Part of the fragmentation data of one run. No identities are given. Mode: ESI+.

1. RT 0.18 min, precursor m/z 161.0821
54.0345 : 9
68.0500 : 35
69.0453 : 6
79.0296 : 16
92.0501 : 6
93.0452 : 52
95.0607 : 17
96.0446 : 22
108.0560 : 6
119.0606 : 16
120.0557 : 77
121.0636 : 30
134.0710 : 20
161.0822 : 100

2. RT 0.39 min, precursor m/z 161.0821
54.0342 : 8
68.0500 : 34
69.0452 : 10
74.0991 : 6
93.0451 : 67
95.0607 : 15
96.0447 : 23
117.9256 : 6
119.0606 : 14
120.0557 : 71
121.0393 : 7
121.0632 : 14
134.0712 : 9
161.0822 : 100

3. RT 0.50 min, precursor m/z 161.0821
54.0345 : 11
68.0501 : 31
79.0295 : 9
79.9160 : 5
93.0451 : 64
95.0608 : 25
96.0449 : 28
108.0561 : 9
111.0555 : 9
119.0606 : 25
120.0557 : 75
121.0635 : 35
134.0714 : 25
161.0822 : 100

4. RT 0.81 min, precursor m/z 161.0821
54.0343 : 8
67.0294 : 7
68.0498 : 27
79.0293 : 19
93.0448 : 50
95.0604 : 15
96.0444 : 15
105.0697 : 11
119.0600 : 14
119.0853 : 8
120.0553 : 78
121.0633 : 48
134.0708 : 23
161.0815 : 100

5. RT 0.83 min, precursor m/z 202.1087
79.0295 : 4
93.0450 : 6
111.9685 : 4
120.0555 : 15
121.0639 : 3
161.0819 : 100
162.0870 : 6
179.0925 : 7
202.1085 : 12

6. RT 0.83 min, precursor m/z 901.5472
499.2122 : 25
500.2110 : 5
517.2230 : 21
518.2286 : 5
527.2070 : 6
529.2231 : 23
530.2269 : 5
535.2344 : 5
545.2178 : 100
546.2211 : 24
555.2020 : 8
573.2125 : 28
574.2158 : 7
605.2385 : 13

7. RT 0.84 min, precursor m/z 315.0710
85.0289 : 23
167.0339 : 100
177.0182 : 54
179.0338 : 23
181.0131 : 36
183.0287 : 24
191.0338 : 50
195.0287 : 47
205.0495 : 36
207.0288 : 49
219.0287 : 64
231.0289 : 21
233.0444 : 38
249.0392 : 46

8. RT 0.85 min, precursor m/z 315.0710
85.0289 : 27
167.0339 : 100
177.0183 : 52
179.0341 : 22
181.0132 : 35
183.0289 : 26
191.0339 : 49
195.0288 : 42
205.0495 : 34
207.0288 : 47
219.0288 : 61
231.0289 : 20
233.0444 : 34
249.0392 : 38

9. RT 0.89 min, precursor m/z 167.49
61.0113 : 23
62.9906 : 16
71.9299 : 12
72.9376 : 9
78.0139 : 33
79.0217 : 62
90.9481 : 18
114.9864 : 13
116.9093 : 17
134.9197 : 100
134.9559 : 12
150.9510 : 20
152.9303 : 37
157.0108 : 28

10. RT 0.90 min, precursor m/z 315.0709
85.0288 : 27
167.0337 : 100
177.0181 : 46
181.0129 : 36
183.0288 : 21
191.0338 : 49
195.0288 : 48
205.0494 : 43
207.0285 : 50
219.0287 : 69
231.0291 : 22
233.0440 : 41
249.0390 : 37
261.0394 : 20

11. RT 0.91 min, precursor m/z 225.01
55.9351 : 12
61.0113 : 20
62.0191 : 100
71.9299 : 16
72.9377 : 10
90.9481 : 12
118.9250 : 8
137.0117 : 21
146.9960 : 11
150.9510 : 9
155.0221 : 10
165.0066 : 78
166.0077 : 9
183.0172 : 12

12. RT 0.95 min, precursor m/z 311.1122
95.0494 : 42
109.0653 : 38
145.1010 : 100
157.1012 : 43
159.0802 : 35
161.0958 : 70
173.0960 : 85
175.1111 : 34
185.0959 : 45
189.0904 : 33
201.0909 : 77
219.1016 : 39
229.0858 : 48
247.0956 : 35

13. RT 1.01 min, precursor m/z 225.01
55.9351 : 10
61.0113 : 17
62.0191 : 95
64.0149 : 8
71.9299 : 16
72.9376 : 8
90.9481 : 11
137.0116 : 30
146.9960 : 14
150.9512 : 8
155.0221 : 11
165.0066 : 100
166.0080 : 10
183.0171 : 14

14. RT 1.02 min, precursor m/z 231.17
55.0549 : 6
85.9801 : 15
101.0600 : 5
114.0915 : 100
115.0948 : 5
131.1179 : 22
213.1596 : 12
214.1437 : 6

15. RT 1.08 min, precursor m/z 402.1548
70.0657 : 100
139.0389 : 13
163.0385 : 3
177.0545 : 58
178.0583 : 4
181.0491 : 7
345.0975 : 6

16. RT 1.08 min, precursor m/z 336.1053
62.0189 : 4
150.9503 : 5
174.0524 : 26
225.8850 : 5
336.1054 : 100

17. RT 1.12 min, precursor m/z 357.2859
96.0811 : 17
113.1074 : 5
114.0915 : 96
131.1178 : 34
209.1647 : 24
226.1911 : 8
227.1751 : 100
228.1785 : 7
244.2017 : 59
245.2045 : 4
322.2486 : 12
339.2751 : 13
340.2585 : 34
357.2857 : 49

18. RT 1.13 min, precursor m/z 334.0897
85.0853 : 5
123.0444 : 8
145.0259 : 100
185.0429 : 39
277.8073 : 5
334.0902 : 75

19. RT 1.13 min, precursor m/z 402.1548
70.0657 : 100
139.0388 : 10
177.0544 : 55
178.0583 : 3
181.0493 : 5
345.0958 : 6

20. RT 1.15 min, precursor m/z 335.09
59.9350 : 4
95.0230 : 5
123.0437 : 5
145.0258 : 100
146.0294 : 13
172.0375 : 9
185.0424 : 39
186.0445 : 6
191.9534 : 6
335.0935 : 30

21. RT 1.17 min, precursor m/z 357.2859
64.0278 : 11
96.0813 : 14
114.0917 : 88
131.1180 : 28
209.1649 : 21
226.1918 : 9
227.1755 : 100
228.1794 : 7
244.2020 : 55
245.2057 : 6
322.2491 : 11
339.2761 : 11
340.2592 : 34
357.2866 : 54

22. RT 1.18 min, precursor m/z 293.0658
85.0290 : 47
159.0442 : 82
187.0391 : 77
191.0341 : 31
193.0498 : 49
195.0289 : 34
205.0497 : 35
215.0341 : 78
219.0653 : 100
221.0446 : 91
247.0603 : 96
263.0551 : 51
275.0553 : 43
293.0659 : 33

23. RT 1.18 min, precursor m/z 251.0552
119.0494 : 5
147.0442 : 12
149.0597 : 5
162.0310 : 4
173.0235 : 8
175.0391 : 18
177.0548 : 36
190.0263 : 6
191.0340 : 24
205.0497 : 100
206.0533 : 9
219.0289 : 33
233.0446 : 70
234.0482 : 6

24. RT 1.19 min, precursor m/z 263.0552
147.0442 : 21
175.0391 : 35
189.0548 : 14
193.0498 : 10
195.0290 : 100
202.0263 : 12
207.0654 : 16
217.0497 : 27
220.0367 : 10
227.0341 : 13
230.0211 : 19
235.0603 : 17
245.0446 : 39
263.0552 : 10

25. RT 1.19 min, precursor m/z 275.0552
131.0493 : 21
159.0442 : 100
187.0391 : 93
191.0704 : 25
204.0419 : 31
205.0496 : 51
215.0340 : 43
216.0415 : 25
219.0653 : 87
229.0497 : 27
232.0367 : 27
233.0445 : 52
247.0603 : 48
275.0551 : 44

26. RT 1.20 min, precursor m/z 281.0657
147.0443 : 20
153.0547 : 16
175.0392 : 58
179.0341 : 25
179.0702 : 12
193.0498 : 32
195.0292 : 14
197.0447 : 100
205.0496 : 11
207.0655 : 48
217.0501 : 14
235.0602 : 52
245.0445 : 39
263.0552 : 36

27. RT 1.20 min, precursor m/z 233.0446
145.0285 : 5
149.0598 : 4
162.0312 : 14
173.0236 : 8
176.0468 : 3
177.0547 : 27
190.0262 : 23
205.0497 : 100
206.0530 : 9
218.0212 : 11
233.0446 : 58

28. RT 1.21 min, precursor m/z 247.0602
131.0493 : 22
159.0442 : 99
176.0470 : 20
177.0547 : 11
187.0391 : 99
191.0704 : 26
204.0419 : 43
205.0493 : 19
215.0341 : 75
219.0654 : 100
220.0689 : 9
229.0497 : 13
232.0367 : 36
247.0603 : 73

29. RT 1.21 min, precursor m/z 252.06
147.0441 : 14
173.0236 : 9
175.0391 : 21
177.0548 : 38
178.0581 : 9
190.0261 : 9
191.0339 : 27
192.0383 : 8
205.0497 : 100
206.0531 : 29
219.0289 : 35
220.0323 : 9
233.0446 : 64
234.0479 : 20

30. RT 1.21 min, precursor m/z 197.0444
63.9809 : 4
151.0390 : 48
179.0340 : 100
180.0374 : 6
182.0211 : 13
197.0446 : 81

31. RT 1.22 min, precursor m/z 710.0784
221.0448 : 15
279.9665 : 9
281.9825 : 15
287.9713 : 11
307.9615 : 9
315.9661 : 10
321.9772 : 81
322.9848 : 100
333.9771 : 36
334.9849 : 48
339.9876 : 8
400.0091 : 16
401.0174 : 9
418.0198 : 50

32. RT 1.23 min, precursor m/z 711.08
221.0446 : 11
281.9813 : 8
282.9901 : 8
307.9617 : 10
319.9612 : 8
321.9773 : 43
322.9847 : 100
323.9878 : 11
333.9774 : 18
334.9846 : 52
335.9895 : 8
352.9957 : 8
401.0159 : 8
418.0197 : 26

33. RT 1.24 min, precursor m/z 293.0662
85.0289 : 45
159.0440 : 79
187.0389 : 76
193.0495 : 38
195.0288 : 37
205.0494 : 33
215.0338 : 72
219.0650 : 100
221.0444 : 83
233.0443 : 33
247.0601 : 89
263.0547 : 47
275.0550 : 43
293.0652 : 32

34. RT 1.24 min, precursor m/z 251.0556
119.0494 : 6
145.0284 : 5
147.0441 : 13
173.0235 : 8
175.0390 : 20
177.0546 : 36
190.0260 : 7
191.0338 : 26
192.0405 : 4
205.0495 : 100
206.0532 : 9
219.0288 : 34
233.0444 : 70
234.0476 : 6

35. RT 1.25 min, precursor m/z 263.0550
147.0440 : 20
175.0389 : 35
189.0545 : 15
193.0497 : 9
195.0288 : 100
202.0260 : 12
207.0652 : 16
217.0495 : 28
220.0366 : 11
227.0340 : 13
230.0210 : 18
235.0599 : 19
245.0444 : 39
263.0548 : 13

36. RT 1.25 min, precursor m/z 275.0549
159.0441 : 100
187.0390 : 84
191.0702 : 26
204.0417 : 30
205.0495 : 46
215.0339 : 45
216.0415 : 24
219.0652 : 87
229.0495 : 23
232.0367 : 27
233.0444 : 52
247.0602 : 48
260.0314 : 28
275.0550 : 50

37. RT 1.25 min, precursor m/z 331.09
178.0219 : 46
181.0496 : 87
182.0529 : 100
191.0339 : 46
192.0373 : 69
196.0322 : 47
198.0480 : 46
206.0530 : 72
210.0481 : 49
220.0684 : 55
222.0481 : 69
234.0479 : 96
248.0635 : 59
264.0583 : 52

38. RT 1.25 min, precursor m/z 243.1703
79.0219 : 3
85.0653 : 40
113.0600 : 29
114.0916 : 100
115.0950 : 4
131.1181 : 14
215.0339 : 4

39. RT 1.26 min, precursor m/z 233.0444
145.0284 : 4
149.0597 : 3
162.0311 : 12
173.0235 : 9
176.0471 : 3
177.0547 : 27
190.0261 : 22
205.0497 : 100
206.0531 : 9
218.0211 : 11
233.0446 : 59

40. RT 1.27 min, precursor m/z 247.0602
131.0493 : 21
159.0442 : 98
176.0470 : 19
177.0547 : 9
187.0391 : 90
191.0704 : 23
204.0420 : 42
205.0495 : 22
215.0340 : 69
219.0654 : 100
220.0688 : 9
229.0499 : 12
232.0368 : 35
247.0603 : 63

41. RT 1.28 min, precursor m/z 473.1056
51.0027 : 14
82.0916 : 14
113.0210 : 16
138.1779 : 14
143.0311 : 100
277.7296 : 13
319.0438 : 24
323.0511 : 24
337.0529 : 55
437.0840 : 15
455.0936 : 93
456.0991 : 20
473.1067 : 66

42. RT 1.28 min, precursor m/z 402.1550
70.0658 : 100
139.0390 : 13
163.0389 : 4
177.0547 : 51
178.0581 : 3
181.0494 : 7
234.1125 : 4
345.0967 : 9

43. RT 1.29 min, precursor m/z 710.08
221.0447 : 13
281.9822 : 15
287.9720 : 11
307.9614 : 10
315.9656 : 8
321.9769 : 79
322.9846 : 100
333.9771 : 34
334.9843 : 46
339.9880 : 10
352.9955 : 9
400.0092 : 10
401.0165 : 10
418.0194 : 44

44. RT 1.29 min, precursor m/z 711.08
221.0446 : 9
281.9812 : 8
282.9890 : 7
307.9612 : 11
321.9767 : 44
322.9844 : 100
323.9878 : 11
333.9769 : 20
334.9844 : 54
340.9952 : 8
352.9950 : 9
400.0087 : 7
401.0165 : 7
418.0193 : 24

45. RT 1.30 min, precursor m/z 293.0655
85.0289 : 43
159.0440 : 80
187.0389 : 82
193.0494 : 42
195.0288 : 37
205.0489 : 31
215.0337 : 67
219.0650 : 100
221.0443 : 89
233.0445 : 27
247.0600 : 92
263.0550 : 51
275.0547 : 47
293.0655 : 28

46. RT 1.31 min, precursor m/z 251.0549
119.0494 : 6
145.0285 : 4
147.0441 : 13
149.0596 : 5
173.0235 : 8
175.0390 : 20
177.0546 : 33
190.0262 : 6
191.0339 : 25
205.0496 : 100
206.0531 : 9
219.0288 : 33
233.0444 : 64
234.0479 : 6

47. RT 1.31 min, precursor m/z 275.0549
159.0440 : 100
187.0390 : 91
191.0704 : 23
204.0417 : 30
205.0495 : 50
215.0338 : 46
216.0412 : 25
219.0652 : 85
229.0494 : 22
232.0365 : 28
233.0442 : 52
247.0600 : 46
260.0316 : 55
275.0549 : 66

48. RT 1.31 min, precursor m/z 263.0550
147.0441 : 22
175.0390 : 35
189.0546 : 14
193.0496 : 10
195.0289 : 100
202.0260 : 12
207.0652 : 16
217.0496 : 28
220.0366 : 11
227.0340 : 13
230.0211 : 17
235.0601 : 19
245.0444 : 45
263.0550 : 13

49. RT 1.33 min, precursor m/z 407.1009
79.0217 : 100
191.0336 : 5
233.0443 : 6
251.0522 : 5
263.0550 : 9
389.9103 : 7
396.0787 : 6

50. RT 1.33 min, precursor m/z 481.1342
137.0597 : 100
165.0180 : 32
177.0185 : 15
183.0286 : 13
191.0338 : 17
195.0288 : 49
219.0291 : 22
231.0282 : 19
233.0442 : 13
261.0378 : 12
269.0811 : 13
311.0903 : 13
315.0865 : 24
339.0865 : 12

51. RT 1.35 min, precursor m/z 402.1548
70.0657 : 100
139.0390 : 12
163.0389 : 4
177.0545 : 55
181.0493 : 8
345.0970 : 8

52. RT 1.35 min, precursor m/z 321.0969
133.0283 : 5
135.0441 : 9
139.0389 : 54
153.0545 : 100
154.0578 : 6
163.0389 : 13
183.0650 : 4
209.0809 : 8

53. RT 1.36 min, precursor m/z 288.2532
62.0607 : 14
69.0705 : 9
85.0653 : 4
102.0916 : 100
103.0948 : 4
123.0442 : 14
123.1169 : 4
139.0388 : 5
163.0390 : 5
184.1695 : 4
202.1800 : 20
288.2531 : 41

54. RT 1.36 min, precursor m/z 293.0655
85.0289 : 42
159.0441 : 80
187.0389 : 72
193.0494 : 43
195.0288 : 34
205.0493 : 33
215.0337 : 72
219.0650 : 100
221.0443 : 79
233.0437 : 27
247.0599 : 83
263.0549 : 46
275.0550 : 41
293.0658 : 30

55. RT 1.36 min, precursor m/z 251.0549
119.0494 : 6
145.0284 : 5
147.0440 : 13
149.0596 : 6
173.0233 : 8
175.0389 : 19
177.0546 : 34
190.0258 : 7
191.0337 : 26
205.0495 : 100
206.0530 : 10
219.0287 : 35
233.0443 : 70
234.0474 : 7

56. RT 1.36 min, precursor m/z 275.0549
159.0440 : 100
187.0389 : 82
191.0702 : 27
204.0418 : 29
205.0495 : 55
215.0338 : 47
216.0412 : 23
219.0651 : 84
229.0495 : 24
232.0365 : 28
233.0444 : 53
247.0601 : 49
260.0313 : 75
275.0548 : 72

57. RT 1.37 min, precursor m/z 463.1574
137.0596 : 20
165.0182 : 5
205.0470 : 100
206.0505 : 6
219.0284 : 6
231.0282 : 4
266.0759 : 17
311.0914 : 5
339.0851 : 5
463.1575 : 10

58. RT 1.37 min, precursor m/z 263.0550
147.0439 : 17
175.0389 : 35
189.0543 : 12
193.0494 : 8
195.0287 : 100
202.0258 : 11
207.0653 : 13
217.0494 : 26
220.0364 : 9
227.0337 : 14
230.0209 : 18
235.0602 : 17
245.0442 : 41
263.0544 : 12

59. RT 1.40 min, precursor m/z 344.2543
89.0602 : 6
96.0811 : 5
114.0915 : 100
131.1179 : 17
214.1438 : 3
227.1752 : 34
228.1592 : 12
244.2018 : 13
326.2436 : 16
327.2260 : 11

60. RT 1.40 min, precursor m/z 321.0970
79.0217 : 4
135.0439 : 4
139.0388 : 52
151.0387 : 4
153.0546 : 100
154.0582 : 3
163.0389 : 12
209.0810 : 10

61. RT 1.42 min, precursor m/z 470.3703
96.0811 : 22
114.0915 : 100
131.1179 : 20
209.1648 : 45
226.1911 : 18
227.1752 : 91
244.2018 : 48
322.2485 : 36
339.2751 : 16
340.2586 : 46
357.2859 : 50
452.3593 : 22
453.3436 : 27
470.3700 : 58

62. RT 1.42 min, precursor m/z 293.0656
85.0289 : 41
159.0440 : 86
187.0387 : 79
193.0497 : 49
195.0286 : 35
205.0493 : 33
215.0336 : 73
216.0407 : 27
219.0650 : 100
221.0443 : 81
247.0598 : 96
263.0549 : 61
275.0543 : 47
293.0655 : 29

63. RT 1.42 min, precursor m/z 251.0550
119.0494 : 6
145.0284 : 5
147.0439 : 13
149.0594 : 5
173.0235 : 7
175.0388 : 21
177.0545 : 33
190.0261 : 6
191.0336 : 28
205.0493 : 100
206.0529 : 9
219.0286 : 35
233.0442 : 71
234.0475 : 6

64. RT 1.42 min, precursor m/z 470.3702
96.0811 : 23
114.0914 : 100
131.1178 : 20
209.1647 : 43
226.1912 : 19
227.1750 : 81
244.2016 : 44
322.2484 : 31
340.2578 : 36
357.2856 : 39
358.2888 : 16
452.3589 : 16
453.3442 : 21
470.3700 : 35

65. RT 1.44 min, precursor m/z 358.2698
96.0811 : 11
114.0915 : 100
115.0948 : 4
131.1179 : 5
132.1018 : 10
209.1650 : 10
227.1751 : 38
228.1592 : 61
229.1626 : 5
245.1856 : 30
322.2480 : 5
340.2590 : 12
341.2420 : 16
358.2693 : 20

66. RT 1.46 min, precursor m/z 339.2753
69.0704 : 2
96.0811 : 14
113.1073 : 4
114.0915 : 34
131.1179 : 2
209.1646 : 13
226.1906 : 4
227.1754 : 16
322.2480 : 3
339.2752 : 100

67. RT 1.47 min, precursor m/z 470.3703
96.0811 : 18
114.0915 : 100
131.1178 : 18
209.1646 : 42
226.1911 : 16
227.1752 : 82
244.2016 : 52
322.2486 : 31
339.2745 : 14
340.2589 : 39
357.2855 : 48
452.3593 : 21
453.3431 : 27
470.3696 : 48

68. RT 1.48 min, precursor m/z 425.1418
109.9883 : 1
114.9873 : 1
133.0833 : 1
293.0993 : 11
294.1036 : 1
300.9877 : 1
425.1412 : 100

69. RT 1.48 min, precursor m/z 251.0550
64.0747 : 8
119.0492 : 5
145.0282 : 5
147.0440 : 13
173.0226 : 9
175.0388 : 18
177.0545 : 36
190.0249 : 6
191.0336 : 29
205.0494 : 100
206.0532 : 10
219.0289 : 36
233.0443 : 68
234.0478 : 7

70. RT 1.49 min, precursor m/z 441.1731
65.0450 : 5
65.0485 : 9
71.0933 : 3
95.0106 : 4
113.0210 : 5
139.0387 : 14
141.0430 : 3
185.0416 : 5
201.0370 : 3
204.0752 : 13
259.0782 : 5
279.1172 : 5
322.9102 : 2
441.1737 : 100

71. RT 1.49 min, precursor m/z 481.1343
137.0597 : 100
165.0180 : 31
177.0184 : 19
191.0337 : 16
195.0285 : 48
219.0284 : 21
231.0284 : 31
249.0390 : 20
287.0913 : 17
297.0752 : 22
311.0909 : 17
313.0700 : 19
315.0864 : 28
339.0856 : 17

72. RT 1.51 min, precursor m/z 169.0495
61.0113 : 6
79.0218 : 4
81.0339 : 5
109.0286 : 30
111.0443 : 6
114.0914 : 10
126.0312 : 17
134.9197 : 9
141.0545 : 100
142.0577 : 4
152.9302 : 3
154.0259 : 4
155.0339 : 4
169.0494 : 39

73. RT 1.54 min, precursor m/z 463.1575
137.0594 : 14
205.0469 : 100
206.0504 : 6
219.0288 : 5
266.0760 : 16
339.0871 : 6
463.1539 : 9

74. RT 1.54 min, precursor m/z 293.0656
85.0287 : 34
159.0438 : 85
187.0385 : 70
191.0341 : 31
191.0705 : 26
193.0495 : 38
195.0286 : 27
205.0494 : 36
215.0339 : 65
219.0649 : 100
221.0443 : 90
247.0597 : 85
263.0547 : 44
275.0540 : 32

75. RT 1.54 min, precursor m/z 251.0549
119.0490 : 5
147.0436 : 12
149.0594 : 7
173.0230 : 6
175.0385 : 18
177.0544 : 33
190.0257 : 5
191.0337 : 24
205.0493 : 100
206.0535 : 10
219.0285 : 39
233.0442 : 66
234.0478 : 3

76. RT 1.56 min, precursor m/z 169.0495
81.0340 : 5
109.0286 : 29
126.0312 : 19
141.0545 : 100
142.0578 : 5
154.0259 : 4
169.0494 : 41

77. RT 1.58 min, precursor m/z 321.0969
64.0226 : 3
133.0282 : 4
135.0439 : 7
139.0388 : 47
153.0544 : 100
154.0579 : 5
163.0388 : 13
183.0649 : 4
209.0806 : 10

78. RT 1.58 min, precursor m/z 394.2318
266.1836 : 26
267.1859 : 2
376.2210 : 1
377.2053 : 1
394.2313 : 100

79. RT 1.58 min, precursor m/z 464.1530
138.0286 : 2
227.0530 : 2
230.0426 : 6
257.0997 : 4
275.1096 : 25
299.1103 : 6
317.1202 : 56
317.1569 : 2
318.1235 : 6
464.1526 : 100

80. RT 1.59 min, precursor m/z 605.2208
185.0429 : 6
238.9192 : 3
238.9453 : 3
257.0768 : 3
330.3589 : 3
411.1413 : 11
427.1389 : 31
442.1597 : 20
443.1669 : 79
444.1716 : 6
474.3806 : 3
564.0074 : 3
605.2198 : 100

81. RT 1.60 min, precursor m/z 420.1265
64.0458 : 10
170.0211 : 28
210.9692 : 3
212.9842 : 12
230.0420 : 24
230.9946 : 3
231.0839 : 11
238.9641 : 6
273.0946 : 14
330.9898 : 3
358.9842 : 4
359.9917 : 3
363.1634 : 4
420.1261 : 100

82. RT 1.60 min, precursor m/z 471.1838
112.0131 : 7
113.0210 : 13
185.0418 : 17
201.0365 : 7
202.0444 : 5
203.0527 : 8
219.0632 : 6
234.0860 : 96
235.0916 : 15
259.0782 : 23
277.1043 : 13
440.1637 : 8
441.1730 : 18
471.1832 : 100

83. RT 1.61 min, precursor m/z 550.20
63.9605 : 13
185.0419 : 24
189.0520 : 70
190.0584 : 23
352.1130 : 18
353.1183 : 13
387.1409 : 100
388.1444 : 45
389.1465 : 5
550.1973 : 37

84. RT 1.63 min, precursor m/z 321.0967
135.0440 : 8
139.0388 : 61
149.0232 : 17
153.0182 : 19
153.0544 : 100
154.0577 : 5
163.0387 : 13
167.0335 : 6
183.0653 : 5
195.0290 : 4
209.0803 : 8
229.0486 : 5
247.0598 : 14
275.0541 : 9

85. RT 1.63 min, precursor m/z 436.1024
169.9658 : 44
170.9736 : 26
173.9605 : 56
174.9682 : 24
185.9612 : 24
186.9690 : 58
187.9756 : 44
197.9603 : 36
198.9681 : 67
210.9692 : 27
215.9718 : 30
216.9790 : 51
234.9896 : 100
245.9817 : 77

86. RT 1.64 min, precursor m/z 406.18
72.0179 : 3
79.0215 : 4
92.9863 : 3
273.1304 : 16
274.1341 : 4
346.6862 : 3
349.1810 : 6
406.1762 : 100

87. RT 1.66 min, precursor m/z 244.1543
85.0652 : 69
113.0599 : 43
114.0915 : 100
115.0947 : 5
132.1018 : 16
227.1750 : 4

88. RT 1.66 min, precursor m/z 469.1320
64.0259 : 21
114.0916 : 3
175.0364 : 14
185.0424 : 10
229.0687 : 8
317.0844 : 100
318.0867 : 9
337.0893 : 11
469.1314 : 79

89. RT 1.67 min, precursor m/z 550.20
185.0419 : 33
189.0521 : 95
190.0581 : 32
191.0647 : 7
352.1132 : 25
353.1188 : 20
387.1414 : 100
388.1445 : 49
389.1471 : 7
550.1984 : 36

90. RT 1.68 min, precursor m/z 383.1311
181.0858 : 100
222.8326 : 5
232.0205 : 5
383.1298 : 43

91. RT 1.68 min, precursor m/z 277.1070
63.9724 : 73
69.0340 : 77
95.0494 : 54
97.0650 : 100
111.0446 : 44
125.0598 : 54
137.0596 : 96
145.1010 : 49
153.0543 : 54
157.1010 : 71
185.0958 : 95
203.1066 : 46
217.0860 : 46
231.1010 : 76

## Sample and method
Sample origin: Euphorbiaceae
Mass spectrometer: Q-Exactive Plus
Preparation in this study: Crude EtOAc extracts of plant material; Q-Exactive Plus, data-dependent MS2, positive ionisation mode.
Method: Q-Exactive Plus, ddMS2, positive mode
Setting: New Caledonia
Material: plant crude extract
Extract: ethyl acetate
Dataset: New Caledonian Euphorbiaceae part1
Tags: euphorbiaceae, new-caledonia
